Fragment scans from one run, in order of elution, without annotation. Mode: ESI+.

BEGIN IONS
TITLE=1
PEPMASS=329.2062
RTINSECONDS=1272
275.2188 13
275.1989 34
174.9870 12
170.1163 17
151.1143 16
133.0938 21
132.1057 6
98.9835 100
93.0739 7
86.0965 10
72.0821 46
55.0561 13
END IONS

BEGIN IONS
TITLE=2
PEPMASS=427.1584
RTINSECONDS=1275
427.1564 99
409.2301 33
391.1891 56
389.1992 32
381.1340 79
324.1310 51
306.1291 65
286.0842 7
237.1191 6
227.0662 6
221.1015 24
195.0527 23
167.0601 100
END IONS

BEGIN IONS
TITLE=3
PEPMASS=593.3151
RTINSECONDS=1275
593.3137 99
371.2165 8
371.1928 20
355.2323 15
355.0705 100
355.0554 24
303.2512 4
267.0033 21
250.9607 4
221.0952 34
END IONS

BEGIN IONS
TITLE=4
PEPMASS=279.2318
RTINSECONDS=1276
201.0454 17
149.0228 100
121.0270 12
65.0411 6
END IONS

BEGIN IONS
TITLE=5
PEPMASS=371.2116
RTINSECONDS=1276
371.2085 73
355.0693 39
353.1976 17
335.1899 45
317.1870 5
281.0510 15
268.9810 6
266.9971 100
265.0190 8
250.9675 48
248.9880 19
237.0714 4
223.1051 5
222.9339 10
221.0880 7
209.0859 7
207.0267 7
195.0710 4
190.9981 4
129.0543 7
73.0481 25
END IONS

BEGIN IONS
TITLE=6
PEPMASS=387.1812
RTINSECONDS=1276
369.1804 12
367.1582 19
351.1665 100
351.1494 72
349.1318 19
331.1327 7
287.0828 14
279.0836 10
267.0674 5
253.0536 32
251.0671 6
241.0820 19
239.0759 13
225.0533 15
223.0501 9
213.0592 12
211.0370 26
189.0439 8
180.9887 11
168.9957 11
153.0113 5
146.9901 7
126.9422 9
114.9486 4
END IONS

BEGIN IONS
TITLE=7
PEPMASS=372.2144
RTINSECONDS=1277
372.2166 33
356.0717 61
354.2216 7
340.0130 6
336.1953 6
336.1856 13
331.1277 6
286.0093 10
282.0504 23
282.0342 7
281.0540 5
267.9998 100
267.0024 30
266.0255 7
266.0114 7
251.9783 20
251.9609 20
250.9660 21
249.9830 16
248.9933 11
223.9321 6
208.0243 5
149.0429 6
129.0547 5
74.0498 13
73.0487 25
END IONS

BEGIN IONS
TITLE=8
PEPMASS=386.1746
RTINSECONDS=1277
386.1708 31
368.1650 42
341.1060 46
340.1145 12
295.2004 5
286.0908 56
286.0782 100
268.0840 5
268.0724 10
267.0705 97
240.0760 22
224.0473 28
201.0348 9
199.0228 9
198.0278 26
196.9843 13
186.0195 13
167.0111 28
161.1022 16
156.9848 12
154.0045 19
146.9974 11
127.9923 7
115.9556 7
112.9713 27
71.9270 8
55.9365 15
END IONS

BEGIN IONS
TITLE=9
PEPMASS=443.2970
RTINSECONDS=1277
443.2965 100
397.2270 3
383.2898 36
383.2635 17
383.2311 2
295.1459 4
END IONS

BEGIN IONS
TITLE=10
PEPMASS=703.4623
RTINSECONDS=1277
703.4590 77
371.2061 100
371.1827 11
371.1565 16
355.2406 15
335.1770 11
END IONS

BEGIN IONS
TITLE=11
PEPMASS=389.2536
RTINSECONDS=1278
389.2563 27
372.0953 7
369.1556 7
356.0656 39
335.2056 12
282.0435 17
268.0153 22
267.9926 100
267.0030 8
266.9902 22
251.9698 16
250.9701 32
237.1488 10
207.0278 20
149.0438 19
111.0453 7
74.0557 6
74.0478 9
73.0478 29
END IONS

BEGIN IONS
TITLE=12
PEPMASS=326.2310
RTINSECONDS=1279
280.1363 85
185.0668 10
167.0577 100
151.1229 32
140.0530 42
132.1008 59
131.0793 16
128.1119 16
86.0942 23
83.0483 10
END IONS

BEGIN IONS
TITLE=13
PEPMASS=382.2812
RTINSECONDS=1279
382.2766 77
364.2567 100
256.0423 84
205.1039 19
145.0183 32
END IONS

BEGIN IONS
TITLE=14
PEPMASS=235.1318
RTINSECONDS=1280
206.0793 10
179.1007 19
164.9047 9
148.9096 53
134.8969 51
130.8973 100
101.9613 22
91.0546 21
84.0849 27
81.0713 13
77.0374 13
57.0754 39
56.9668 5
END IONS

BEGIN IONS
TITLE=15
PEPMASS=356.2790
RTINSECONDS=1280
338.1157 31
320.2551 12
292.1194 34
292.1013 100
268.0029 11
251.9757 11
185.0630 23
167.0579 99
165.0515 13
161.1316 13
155.0601 13
140.0505 48
140.0418 8
73.0462 6
62.0603 5
END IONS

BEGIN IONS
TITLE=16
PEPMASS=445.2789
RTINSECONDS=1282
341.0138 100
295.2197 77
277.2198 28
207.0367 16
186.0925 5
165.0696 5
147.0709 5
97.1000 11
86.1008 10
END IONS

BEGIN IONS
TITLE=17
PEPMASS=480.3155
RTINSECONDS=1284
462.3208 6
445.2680 22
313.2376 42
313.2251 12
295.2287 100
277.2131 28
155.1045 7
141.1267 16
116.0718 8
END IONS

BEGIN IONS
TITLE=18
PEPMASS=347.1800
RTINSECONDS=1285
329.1417 91
294.2066 64
293.2833 43
276.2115 69
255.1086 100
253.0649 13
225.0603 63
223.0904 75
183.0729 11
131.0827 38
92.0601 16
84.9661 15
81.0714 15
67.0561 7
END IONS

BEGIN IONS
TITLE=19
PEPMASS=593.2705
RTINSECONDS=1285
365.1240 83
365.1035 18
355.0699 91
281.0558 49
267.0015 59
254.0907 100
237.0636 45
209.0742 28
116.0749 5
END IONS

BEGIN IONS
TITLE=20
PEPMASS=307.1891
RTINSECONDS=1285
307.1891 62
289.1740 23
289.1530 17
245.1533 16
193.1215 100
149.0166 12
125.0163 15
117.0707 7
93.0727 13
82.9892 38
END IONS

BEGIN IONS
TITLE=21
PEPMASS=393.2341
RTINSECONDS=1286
262.1488 13
234.1476 100
178.0847 19
151.0270 6
149.0296 14
86.1016 4
END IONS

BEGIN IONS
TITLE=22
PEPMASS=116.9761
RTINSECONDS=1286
72.9340 55
71.9306 44
70.0661 100
59.0487 5
56.9695 10
END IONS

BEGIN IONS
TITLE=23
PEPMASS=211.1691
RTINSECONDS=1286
194.1216 27
183.1567 19
166.0612 19
137.0547 22
98.0606 14
86.0948 33
84.9660 9
80.9932 4
70.0669 100
67.0557 24
END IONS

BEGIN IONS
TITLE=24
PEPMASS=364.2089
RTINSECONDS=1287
364.2049 100
329.1582 6
329.1415 3
311.1131 12
297.1129 6
287.1357 8
265.1297 5
255.1101 31
255.0942 8
END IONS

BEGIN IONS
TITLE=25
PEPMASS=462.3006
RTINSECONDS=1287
445.1385 100
371.2039 57
353.1979 33
341.0350 33
84.0869 5
72.0809 10
END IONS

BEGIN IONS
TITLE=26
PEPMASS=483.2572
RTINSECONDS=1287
483.2574 100
393.1896 5
182.1144 15
END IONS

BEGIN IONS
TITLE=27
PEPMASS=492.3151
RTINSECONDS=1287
394.2145 8
393.2232 23
330.2601 100
295.2112 27
125.0200 13
END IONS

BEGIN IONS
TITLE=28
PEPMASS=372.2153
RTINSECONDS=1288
372.2177 54
356.0714 81
355.1049 13
336.1893 45
282.0515 43
268.0007 100
267.0008 41
266.0290 13
266.0103 27
265.0186 11
251.9684 49
251.9479 6
250.9714 22
250.9594 10
249.9879 22
238.0749 6
223.9363 5
222.9227 7
150.0497 4
147.0667 7
133.0177 4
129.0530 10
111.0483 5
101.0620 6
74.0516 16
73.0487 20
END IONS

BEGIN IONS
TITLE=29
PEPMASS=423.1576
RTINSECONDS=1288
387.1958 47
387.1743 100
369.1760 60
369.1544 16
363.2598 10
351.1789 14
351.1566 80
349.1609 7
349.1386 20
333.1672 5
333.1531 10
331.1353 23
280.2343 15
267.0635 12
239.0421 8
229.0816 11
227.0590 5
211.0509 8
128.9641 6
67.0601 6
END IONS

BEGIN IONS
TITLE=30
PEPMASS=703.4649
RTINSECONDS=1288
703.4647 83
371.2102 100
335.1902 11
END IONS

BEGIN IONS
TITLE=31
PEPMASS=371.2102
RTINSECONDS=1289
371.2112 84
355.0728 41
353.2051 12
353.1851 5
335.1891 35
317.1796 7
285.0048 7
281.0484 23
266.9975 100
265.0149 13
250.9701 42
248.9876 20
241.0726 4
237.0742 7
222.9374 8
206.9967 5
205.0115 5
133.0164 6
129.0535 6
73.0472 24
END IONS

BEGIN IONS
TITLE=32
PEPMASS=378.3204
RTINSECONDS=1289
360.2391 15
342.2092 8
322.2112 18
297.2495 19
297.2333 15
279.2567 5
279.2329 100
261.2336 7
261.2164 6
243.2138 6
181.0820 5
173.1312 7
161.1328 5
159.1131 8
145.1070 4
95.0885 14
91.0582 5
81.0681 5
69.0751 5
67.0543 5
END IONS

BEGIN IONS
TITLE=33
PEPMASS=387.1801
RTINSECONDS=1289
369.1739 33
369.1535 25
351.1589 100
349.1538 28
349.1374 13
333.1564 30
331.1308 15
287.0966 6
286.0723 6
281.1039 11
279.0710 7
267.0625 21
253.0648 4
253.0454 16
251.0652 6
241.0595 5
237.0457 14
227.0371 12
225.0499 8
223.0412 13
213.0347 12
212.0348 5
211.0383 7
180.9909 5
179.0355 5
150.9767 6
146.9887 4
141.0037 4
137.9801 4
END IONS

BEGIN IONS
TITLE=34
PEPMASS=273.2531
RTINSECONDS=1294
211.1796 15
186.9195 14
175.1468 40
171.0033 53
128.0618 34
121.1024 22
95.0880 30
91.0611 29
81.0729 100
69.0739 8
END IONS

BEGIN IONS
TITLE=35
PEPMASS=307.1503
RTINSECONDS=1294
289.0620 41
261.0633 92
233.0697 53
205.0762 100
183.0518 6
178.0700 50
152.0475 27
151.0529 54
145.1069 11
121.1001 5
95.0900 13
82.9884 12
END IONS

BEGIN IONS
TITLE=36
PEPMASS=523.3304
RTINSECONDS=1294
477.2301 100
439.3052 41
439.2610 35
335.1847 15
131.0431 14
END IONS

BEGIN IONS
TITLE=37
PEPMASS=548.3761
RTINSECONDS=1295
530.3691 100
336.3201 80
146.0912 52
145.0984 52
END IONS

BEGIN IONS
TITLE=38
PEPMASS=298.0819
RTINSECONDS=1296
282.0543 100
266.0221 21
265.0264 5
262.2171 20
249.9939 16
249.9822 5
248.9908 8
208.0361 12
206.0067 14
191.9981 12
180.0066 4
74.0472 7
END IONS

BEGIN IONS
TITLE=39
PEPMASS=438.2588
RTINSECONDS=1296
438.2621 18
323.2015 22
323.1853 19
213.1206 100
203.1030 5
198.1552 12
194.1099 10
116.0689 19
86.0987 13
70.0662 89
END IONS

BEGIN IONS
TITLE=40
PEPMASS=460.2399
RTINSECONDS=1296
460.2397 100
363.1977 19
363.1802 10
256.1655 3
228.1715 1
138.0496 4
END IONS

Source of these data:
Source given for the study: vinegar
MS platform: Agilent 5977B,  TripleTOF5600
Material: commercial vinegar
Study: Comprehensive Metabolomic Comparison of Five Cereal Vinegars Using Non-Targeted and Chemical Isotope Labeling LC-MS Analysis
